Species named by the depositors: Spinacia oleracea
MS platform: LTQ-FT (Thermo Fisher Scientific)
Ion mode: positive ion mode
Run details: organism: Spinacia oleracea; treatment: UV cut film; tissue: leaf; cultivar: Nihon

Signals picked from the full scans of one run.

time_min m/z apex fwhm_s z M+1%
22.02 552.851 2.2e4 15 - -
22.02 1382.057 2.1e4 37 - -
22.02 350.118 1.7e4 9 - -
22.02 460.710 1.7e4 59 - -
22.02 425.272 1.7e4 51 - -
22.02 502.593 1.7e4 47 - -
22.02 394.896 1.6e4 53 - -
22.02 1279.459 1.6e4 7 1 75
22.02 502.575 1.3e4 11 - -
22.02 693.166 9.5e3 7 - -
22.02 269.804 7.8e3 23 - -
22.05 1029.100 2.8e4 10 - -
22.05 610.273 2.5e4 7 - -
22.05 1029.434 2.1e4 10 - -
22.05 1028.935 1.8e4 6 3 124
22.05 431.192 1.8e4 6 - -
22.05 1029.762 1.7e4 8 - -
22.05 921.401 1.6e4 28 - -
22.05 1120.734 1.6e4 59 1 28
22.05 1235.120 1.4e4 6 - -
22.08 691.044 2.8e4 33 - -
22.08 614.265 2.6e4 31 - -
22.08 552.841 2.2e4 25 - -
22.08 789.761 2.2e4 39 - -
22.08 425.094 2.1e4 8 - -
22.08 216.416 2.0e4 8 - -
22.08 1257.512 1.7e4 10 - -
22.08 502.582 1.7e4 37 - -
22.08 1135.034 1.5e4 11 - -
22.08 368.563 8.9e3 55 - -
22.12 921.382 1.9e4 41 - -
22.12 425.266 1.7e4 29 - -
22.12 1105.649 1.6e4 31 - -
22.12 460.705 1.6e4 17 - -
22.12 368.566 1.2e4 23 - -
22.15 492.244 1.3e4 8 - -
22.15 381.036 9.0e3 15 - -
22.18 1139.657 1.2e4 37 1 85
22.18 425.262 1.1e4 25 - -
22.18 539.601 8.8e3 11 - -
22.21 1123.682 2.1e4 67 1 67
22.21 308.001 1.2e4 23 - -
22.21 469.174 1.2e4 10 - -
22.21 1232.408 8.2e3 12 1 53
22.24 474.629 1.4e4 6 - -
22.24 502.587 1.0e4 9 - -
22.28 639.204 1.3e4 8 - -
22.31 1215.401 3.0e4 8 1 61
22.31 1201.386 2.1e4 8 - -
22.31 810.889 1.1e4 188 - -
22.34 519.208 3.0e4 8 - -
22.34 631.225 1.9e4 8 - -
22.34 552.829 1.8e4 16 - -
22.34 427.285 1.2e4 8 - -
22.34 672.252 1.1e4 10 - -
22.34 551.854 1.0e4 12 - -
22.38 236.184 2.6e4 43 - -
22.38 637.214 2.5e4 12 1 23
22.38 519.245 2.4e4 8 - -
22.38 1071.395 2.2e4 8 1 42
22.38 425.252 1.1e4 20 - -
22.38 425.257 1.0e4 31 - -
22.41 408.208 2.0e4 6 - -
22.41 691.051 1.9e4 21 - -
22.41 1382.040 1.3e4 21 - -
22.44 771.272 2.1e4 14 1 35
22.44 1105.666 1.1e4 18 - -
22.47 919.252 2.8e4 8 1 39
22.47 425.217 1.0e4 8 - -
22.47 368.551 8.2e3 14 - -
22.51 540.948 2.6e4 59 - -
22.51 841.352 1.5e4 8 - -
22.51 541.282 1.2e4 29 - -
22.51 308.001 1.1e4 26 - -
22.51 1125.688 9.7e3 22 - -
22.57 691.004 1.5e4 13 - -
22.60 691.014 2.0e4 18 - -
22.60 614.235 2.0e4 14 - -
22.60 552.814 1.6e4 10 - -
22.60 812.419 1.6e4 27 - -
22.60 394.871 1.5e4 14 - -
22.60 789.723 1.4e4 12 - -
22.60 502.564 1.2e4 23 - -
22.60 425.245 1.2e4 10 - -
22.60 460.681 1.1e4 12 - -
22.60 309.998 9.7e3 19 - -
22.60 368.547 9.3e3 16 - -
22.63 350.117 2.7e4 43 - -
22.63 266.233 7.8e3 29 - -
22.67 847.232 2.5e4 10 1 44
22.67 691.027 2.5e4 19 - -
22.67 614.247 2.4e4 15 - -
22.67 789.741 2.0e4 25 - -
22.67 552.823 2.0e4 17 - -
22.67 394.878 1.6e4 15 - -
22.67 425.252 1.4e4 15 - -
22.67 921.357 1.4e4 29 - -
22.67 460.689 1.4e4 17 - -
22.67 502.570 1.3e4 15 - -
22.67 368.553 1.1e4 21 - -
22.70 326.434 2.7e4 6 - -
22.70 489.648 1.8e4 8 - -
22.70 308.117 1.2e4 10 - -
22.70 979.193 1.0e4 6 - -
22.74 1141.271 1.2e4 8 - -
22.77 633.240 1.5e4 10 - -
22.77 691.044 1.5e4 17 - -
22.77 469.354 1.4e4 82 - -
22.77 266.233 8.0e3 26 - -
22.80 520.276 1.6e4 7 - -
22.80 451.164 1.2e4 7 - -
22.80 503.249 1.1e4 8 - -
22.83 1105.509 1.7e4 7 - -
22.83 1105.626 1.3e4 19 - -
22.83 308.001 1.0e4 22 - -
22.86 552.838 1.3e4 19 - -
22.86 247.557 1.1e4 5 - -
22.86 394.886 1.0e4 23 - -
22.89 429.176 1.7e4 9 - -
22.89 541.282 1.3e4 32 - -
22.89 502.590 1.2e4 22 - -
22.89 309.998 1.1e4 30 - -
22.89 460.701 9.4e3 17 - -
22.89 249.206 9.0e3 11 - -
22.89 1215.403 8.8e3 7 - -
22.89 368.568 8.1e3 20 - -
22.92 935.248 2.4e4 9 1 37
22.95 724.283 2.9e4 7 - -
22.95 1283.220 2.5e4 7 - -
22.95 614.279 2.4e4 15 - -
22.95 691.059 2.4e4 15 - -
22.95 1283.555 2.2e4 9 - -
22.95 962.668 2.1e4 7 2 84
22.95 401.601 1.9e4 11 2 26
22.95 552.853 1.9e4 13 - -
22.95 615.216 1.8e4 7 - -
22.95 962.416 1.8e4 9 2 108
22.95 789.785 1.7e4 11 - -
22.95 394.899 1.7e4 13 - -
22.95 425.275 1.4e4 9 - -
22.95 460.713 1.4e4 9 - -
22.95 1105.683 1.3e4 9 - -
22.95 267.741 9.3e3 11 - -
22.95 614.296 9.3e3 22 - -
22.95 1081.478 8.4e3 7 - -
22.98 803.176 2.3e4 13 1 42
22.98 522.249 2.3e4 13 1 34
22.98 691.070 2.1e4 15 - -
22.98 552.861 1.6e4 17 - -
22.98 394.903 1.4e4 13 - -
22.98 1382.087 1.3e4 9 - -
22.98 935.958 1.2e4 11 2 79
22.98 921.411 1.2e4 11 - -
22.98 425.280 1.2e4 17 - -
22.98 391.151 9.6e3 13 - -
23.01 709.273 1.7e4 8 - -
23.01 394.893 1.1e4 20 - -
23.01 460.707 9.6e3 26 - -
23.04 699.179 2.0e4 10 - -
23.07 1239.539 1.3e4 8 3 169
23.07 378.030 8.6e3 40 1 39
23.11 425.093 2.5e4 8 - -
23.11 650.267 2.1e4 10 1 33
23.11 691.039 1.8e4 17 - -
23.17 649.236 3.0e4 9 1 35
23.17 614.247 2.0e4 13 - -
23.17 552.824 1.5e4 11 - -
23.17 277.745 1.3e4 10 - -
23.17 277.743 1.2e4 8 - -
23.17 502.568 1.1e4 11 - -
23.17 1039.333 1.1e4 9 1 69
23.17 425.253 1.0e4 11 - -
23.17 416.616 9.5e3 8 - -
23.17 460.690 9.2e3 15 - -
23.20 691.017 2.1e4 9 - -
23.20 614.238 1.9e4 9 - -
23.20 551.353 1.2e4 23 - -
23.20 394.867 1.0e4 9 - -
23.20 394.875 9.8e3 19 - -
23.23 350.117 2.4e4 21 - -
23.23 789.722 1.6e4 8 - -
23.23 610.213 1.1e4 94 1 31
23.26 519.208 1.8e4 7 1 20
23.26 473.202 8.8e3 9 - -
23.29 540.948 3.0e4 83 3 49
23.29 1279.563 1.4e4 11 1 54
23.29 394.884 1.1e4 18 - -
23.29 666.262 8.6e3 20 - -
23.33 350.117 2.6e4 25 1 23
23.33 677.136 1.9e4 21 1 31
23.36 552.845 2.0e4 14 - -
23.36 308.001 1.5e4 44 - -
23.36 882.543 1.0e4 10 - -
23.36 368.560 9.0e3 12 - -
23.39 1119.526 3.1e4 8 1 49
23.39 1299.583 2.8e4 8 - -
23.39 1216.060 2.6e4 6 - -
23.39 624.230 2.6e4 8 1 35
23.39 841.424 2.4e4 10 1 50
23.39 1105.663 1.6e4 32 - -
